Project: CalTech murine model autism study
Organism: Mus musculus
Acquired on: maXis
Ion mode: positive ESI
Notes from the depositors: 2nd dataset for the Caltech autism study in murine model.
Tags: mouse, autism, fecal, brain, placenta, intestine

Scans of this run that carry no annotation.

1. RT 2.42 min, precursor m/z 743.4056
                 m/z    RelativeIntensity
=========================================
              89.059                0.128
             133.084                0.109
             177.109                0.186
             199.098                0.042
             221.140                0.045
             229.108                0.063
             321.126                0.062
             346.031                0.042
             349.188                0.053
             393.207                0.062
             437.234                0.087
             482.268                0.043
             492.269                0.042
             613.329                0.049
             621.476                0.048
             732.458                0.091
             732.920                0.257
             733.386                0.063
             740.395                0.408
             740.915                0.231
             741.415                0.310
             743.405                1.000

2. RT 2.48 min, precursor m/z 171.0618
                 m/z    RelativeIntensity
=========================================
             130.007                0.039
             145.102                0.064
             148.020                0.138
             148.068                0.069
             150.012                0.057
             171.063                1.000

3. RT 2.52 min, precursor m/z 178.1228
                 m/z    RelativeIntensity
=========================================
              76.928                0.203
             107.024                0.081
             112.987                0.118
             131.000                0.255
             132.007                0.136
             140.997                0.055
             147.092                0.107
             149.008                0.210
             152.021                0.041
             152.961                0.122
             159.043                0.066
             165.051                0.100
             167.022                0.225
             174.980                0.070
             175.032                0.074
             178.126                1.000

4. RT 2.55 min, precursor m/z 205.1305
                 m/z    RelativeIntensity
=========================================
             159.991                0.039
             164.111                0.031
             178.119                0.151
             179.053                0.055
             179.120                0.017
             181.121                0.034
             196.136                0.075
             198.992                0.035
             205.133                1.000

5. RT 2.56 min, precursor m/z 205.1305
                 m/z    RelativeIntensity
=========================================
             114.949                0.031
             117.026                0.046
             156.070                0.061
             159.968                0.029
             166.997                0.067
             167.022                0.050
             178.094                0.034
             178.121                0.176
             178.930                0.046
             180.989                0.046
             186.942                0.033
             192.987                0.061
             193.102                0.082
             205.133                1.000

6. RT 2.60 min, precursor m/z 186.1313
                 m/z    RelativeIntensity
=========================================
              79.054                0.086
              84.958                0.072
             107.053                0.082
             123.073                0.079
             128.097                0.066
             128.949                0.053
             131.952                0.062
             145.103                0.132
             149.093                0.036
             149.130                0.059
             158.018                0.079
             163.116                1.000
             166.985                0.066
             173.950                0.105
             174.958                0.076
             177.019                0.076
             181.003                0.089
             181.124                0.421
             181.948                0.069
             182.134                0.039

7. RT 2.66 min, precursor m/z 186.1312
                 m/z    RelativeIntensity
=========================================
              93.034                0.071
             107.049                0.099
             119.949                0.059
             125.097                0.105
             127.091                0.124
             128.084                0.077
             131.003                0.059
             145.104                0.272
             146.958                0.087
             163.115                1.000
             166.985                0.040
             168.147                0.081
             177.020                0.053
             179.971                0.059
             181.103                0.142
             181.123                0.399
             181.945                0.077
             186.130                0.563

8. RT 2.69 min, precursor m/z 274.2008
                 m/z    RelativeIntensity
=========================================
              81.068                0.024
             102.053                0.169
             116.072                0.119
             139.041                0.025
             144.066                0.031
             145.077                0.027
             162.076                0.484
             163.052                0.021
             163.080                0.030
             164.068                0.020
             167.016                0.020
             186.091                0.035
             198.183                0.022
             207.053                0.031
             225.077                0.021
             244.082                0.030
             246.016                0.023
             253.153                0.033
             264.135                0.030
             264.230                0.028
             272.173                0.026
             274.203                1.000

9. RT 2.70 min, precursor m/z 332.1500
                 m/z    RelativeIntensity
=========================================
             131.073                0.026
             132.065                0.026
             156.059                0.036
             158.078                0.029
             160.004                0.236
             166.974                0.027
             171.013                0.027
             174.011                0.028
             185.003                0.032
             219.110                0.044
             220.026                0.154
             224.959                0.028
             227.197                0.092
             229.752                0.031
             253.976                0.039
             270.987                0.029
             275.038                0.029
             276.157                0.027
             307.205                0.047
             314.083                0.028
             330.227                0.060
             332.150                1.000

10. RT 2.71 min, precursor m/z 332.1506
                 m/z    RelativeIntensity
=========================================
             122.057                0.049
             133.005                0.072
             137.010                0.053
             142.051                0.059
             153.001                0.047
             155.014                0.049
             157.064                0.059
             160.004                0.364
             202.001                0.045
             202.021                0.055
             205.049                0.047
             220.025                0.147
             221.031                0.086
             228.969                0.063
             230.045                0.080
             239.115                0.057
             264.032                0.057
             296.115                0.100
             307.167                0.053
             307.218                0.076
             330.191                0.051
             332.150                1.000

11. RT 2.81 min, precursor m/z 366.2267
                 m/z    RelativeIntensity
=========================================
             142.976                0.084
             148.076                0.292
             149.011                0.078
             160.075                0.075
             189.162                0.075
             191.090                0.090
             193.995                0.081
             194.079                0.253
             195.087                0.096
             199.990                0.084
             208.091                0.114
             237.093                0.093
             254.105                0.491
             257.949                0.105
             262.162                0.078
             301.854                0.087
             302.172                0.114
             320.225                0.226
             329.200                0.078
             338.108                0.075
             347.199                0.075
             366.231                1.000

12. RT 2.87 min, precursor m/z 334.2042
                 m/z    RelativeIntensity
=========================================
              83.089                0.047
              88.037                0.083
             128.069                0.077
             133.028                0.109
             148.898                0.045
             162.039                0.052
             162.059                0.131
             163.057                0.075
             167.030                0.045
             174.070                0.052
             176.076                0.190
             216.972                0.061
             222.081                0.253
             224.039                0.048
             226.132                0.074
             240.198                0.090
             265.245                0.038
             272.980                0.039
             275.087                0.054
             303.999                0.047
             312.390                0.052
             334.207                1.000

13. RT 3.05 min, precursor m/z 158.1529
                 m/z    RelativeIntensity
=========================================
              97.970                0.135
             102.089                0.116
             112.029                0.111
             115.980                0.130
             128.947                0.121
             141.960                0.111
             154.935                0.053
             155.041                0.130
             158.152                1.000

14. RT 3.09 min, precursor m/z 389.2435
                 m/z    RelativeIntensity
=========================================
             105.061                0.033
             118.064                0.048
             132.079                0.248
             144.082                0.043
             146.041                0.129
             146.060                0.241
             170.057                0.042
             171.094                0.037
             188.071                0.451
             202.176                0.031
             208.948                0.042
             219.993                0.031
             248.995                0.032
             258.152                0.036
             265.954                0.031
             311.218                0.056
             343.229                0.052
             344.252                0.037
             362.016                0.031
             371.161                0.031
             387.240                0.047
             389.246                1.000

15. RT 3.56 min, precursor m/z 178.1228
                 m/z    RelativeIntensity
=========================================
              91.054                0.080
             119.048                0.150
             130.986                0.073
             131.002                0.097
             149.012                0.067
             157.005                0.087
             157.055                0.070
             159.011                0.080
             178.120                1.000

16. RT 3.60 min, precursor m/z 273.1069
                 m/z    RelativeIntensity
=========================================
              77.007                0.103
              95.011                0.169
             119.083                0.256
             126.028                0.178
             135.073                0.141
             139.034                0.318
             140.025                0.141
             148.039                0.141
             152.994                0.153
             154.942                0.149
             172.951                0.099
             179.066                0.174
             192.943                0.099
             193.943                0.112
             206.063                0.368
             221.009                0.165
             227.053                0.103
             227.079                0.099
             236.087                0.157
             245.092                0.136
             254.103                0.141
             273.106                1.000

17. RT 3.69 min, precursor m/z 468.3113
                 m/z    RelativeIntensity
=========================================
             100.949                0.122
             104.108                0.267
             109.076                0.080
             128.958                0.111
             135.083                0.101
             154.925                0.139
             162.005                0.104
             162.945                0.076
             184.073                1.000
             264.966                0.101
             301.902                0.097
             306.932                0.083
             329.273                0.097
             372.029                0.083
             376.140                0.083
             382.056                0.076
             392.381                0.080
             393.187                0.104
             398.926                0.090
             417.026                0.104
             433.239                0.090
             468.314                0.969

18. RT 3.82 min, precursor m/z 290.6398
                 m/z    RelativeIntensity
=========================================
              90.973                0.240
             104.107                0.271
             131.084                0.188
             148.978                0.271
             152.949                0.354
             154.939                0.198
             156.973                0.198
             163.011                0.292
             167.048                0.344
             171.015                0.208
             173.999                0.396
             184.045                0.240
             184.071                0.240
             190.960                0.229
             203.058                0.281
             217.979                0.333
             227.200                1.000
             248.993                0.208
             250.003                0.250
             268.968                0.354
             282.134                0.333
             289.130                0.208

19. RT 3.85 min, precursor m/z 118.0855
                 m/z    RelativeIntensity
=========================================
              96.031                0.112
             107.024                0.263
             118.088                1.000

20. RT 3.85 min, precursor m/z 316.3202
                 m/z    RelativeIntensity
=========================================
              80.944                0.104
              82.944                0.073
             106.072                0.124
             106.083                0.093
             142.076                0.089
             149.060                0.151
             150.070                0.197
             180.884                0.127
             184.077                0.093
             198.994                0.073
             199.023                0.135
             212.879                0.131
             222.011                0.100
             224.934                0.104
             242.946                0.139
             254.991                0.081
             260.893                0.089
             267.950                0.077
             279.042                0.112
             279.249                0.124
             314.138                0.093
             316.321                1.000

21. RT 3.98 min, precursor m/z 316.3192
                 m/z    RelativeIntensity
=========================================
             105.035                0.133
             123.117                0.090
             145.046                0.084
             149.056                0.058
             159.011                0.118
             210.891                0.069
             221.139                0.087
             225.045                0.058
             227.992                0.092
             241.108                0.061
             242.209                0.095
             246.033                0.058
             267.973                0.066
             271.005                0.064
             275.161                0.058
             277.893                0.098
             283.808                0.069
             289.138                0.110
             301.059                0.092
             311.955                0.064
             314.308                0.095
             316.324                1.000

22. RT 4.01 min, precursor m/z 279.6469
                 m/z    RelativeIntensity
=========================================
             112.994                0.212
             118.923                0.168
             124.997                0.146
             126.000                0.175
             132.002                0.161
             154.083                0.204
             175.152                0.175
             177.020                0.168
             181.023                0.153
             184.077                0.817
             200.033                0.175
             203.948                0.153
             210.082                0.197
             216.987                0.175
             217.075                0.212
             239.094                0.153
             240.038                0.204
             240.103                1.000
             241.105                0.161
             251.011                0.182
             254.120                0.219
             257.100                0.168

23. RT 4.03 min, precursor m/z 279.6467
                 m/z    RelativeIntensity
=========================================
              80.946                0.304
              86.098                0.405
              98.101                0.380
             109.100                0.456
             110.979                0.329
             131.003                0.367
             163.028                0.392
             167.017                0.240
             172.951                0.430
             184.075                0.874
             195.030                0.253
             198.980                0.291
             205.087                0.279
             227.955                0.266
             229.096                0.354
             233.072                0.367
             240.101                1.000
             241.105                0.456
             243.210                0.430
             251.084                0.392
             258.042                0.329
             271.151                0.342

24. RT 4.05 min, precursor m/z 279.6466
                 m/z    RelativeIntensity
=========================================
              86.094                0.437
             125.005                0.352
             136.929                0.648
             161.044                0.352
             181.028                0.465
             184.074                0.296
             185.084                0.493
             203.173                0.239
             218.055                0.310
             223.049                0.451
             233.036                0.296
             240.098                1.000
             244.023                0.366
             254.982                0.310
             258.042                0.408
             258.105                0.338
             262.062                0.479
             263.237                0.296
             269.903                0.563
             270.087                0.366
             274.314                0.282
             278.032                0.549

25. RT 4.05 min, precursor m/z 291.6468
                 m/z    RelativeIntensity
=========================================
              91.044                0.342
             104.108                0.390
             121.069                0.402
             125.000                0.524
             140.920                0.354
             148.900                0.268
             154.943                0.354
             165.025                0.329
             174.969                0.268
             184.073                1.000
             190.020                0.342
             198.051                0.354
             207.948                0.256
             213.960                0.281
             218.060                0.366
             234.178                0.293
             235.070                0.293
             240.110                0.427
             248.974                0.463
             271.115                0.463
             276.186                0.281
             283.147                0.317

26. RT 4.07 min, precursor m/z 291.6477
                 m/z    RelativeIntensity
=========================================
             104.104                0.355
             111.116                0.382
             124.999                0.684
             132.016                0.368
             149.010                0.290
             163.045                0.355
             171.021                0.474
             172.950                0.197
             180.955                0.250
             184.069                1.000
             191.027                0.316
             196.895                0.329
             198.960                0.303
             228.196                0.211
             240.095                0.750
             248.004                0.224
             261.077                0.355
             282.839                0.224

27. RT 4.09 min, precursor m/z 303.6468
                 m/z    RelativeIntensity
=========================================
              79.046                0.310
              91.053                0.260
             118.924                0.280
             125.001                0.280
             145.016                0.240
             153.136                0.210
             170.026                0.200
             174.916                0.210
             181.042                0.240
             184.070                0.400
             184.170                0.210
             194.954                0.190
             212.072                0.230
             217.054                0.240
             234.974                0.300
             240.098                1.000
             240.929                0.250
             264.008                0.270
             272.023                0.250
             280.861                0.290
             298.932                0.190
             302.142                0.240

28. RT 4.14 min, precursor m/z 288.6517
                 m/z    RelativeIntensity
=========================================
              86.094                0.279
              95.084                0.200
             104.106                0.260
             138.983                0.182
             167.018                0.170
             181.019                0.182
             184.033                0.188
             184.072                0.600
             194.956                0.206
             196.926                0.182
             206.904                0.188
             214.938                0.418
             227.198                0.188
             240.103                1.000
             252.953                0.176
             254.004                0.218
             256.002                0.673
             268.972                0.176
             270.968                0.394
             274.015                0.442
             279.126                0.188
             287.141                0.200

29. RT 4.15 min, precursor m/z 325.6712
                 m/z    RelativeIntensity
=========================================
             105.042                0.132
             109.098                0.201
             112.994                0.176
             119.086                0.176
             131.000                0.138
             161.004                0.182
             163.205                0.208
             167.069                0.170
             184.073                0.245
             198.963                0.176
             216.972                0.472
             228.976                0.145
             237.988                0.201
             240.102                0.302
             263.231                0.245
             265.000                0.138
             279.846                0.201
             279.868                0.176
             280.142                0.604
             288.137                0.182
             289.155                1.000
             319.197                0.283

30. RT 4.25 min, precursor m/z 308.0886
                 m/z    RelativeIntensity
=========================================
              99.079                0.217
             120.151                0.341
             139.029                0.171
             152.998                0.178
             172.045                0.178
             184.075                0.574
             185.079                0.194
             198.972                0.178
             235.065                0.194
             240.102                1.000
             243.029                0.171
             247.121                0.271
             255.203                0.295
             256.197                0.186
             262.953                0.225
             270.145                0.240
             276.148                0.295
             276.782                0.240
             279.164                0.178
             285.076                0.341
             287.063                0.202
             303.085                0.644
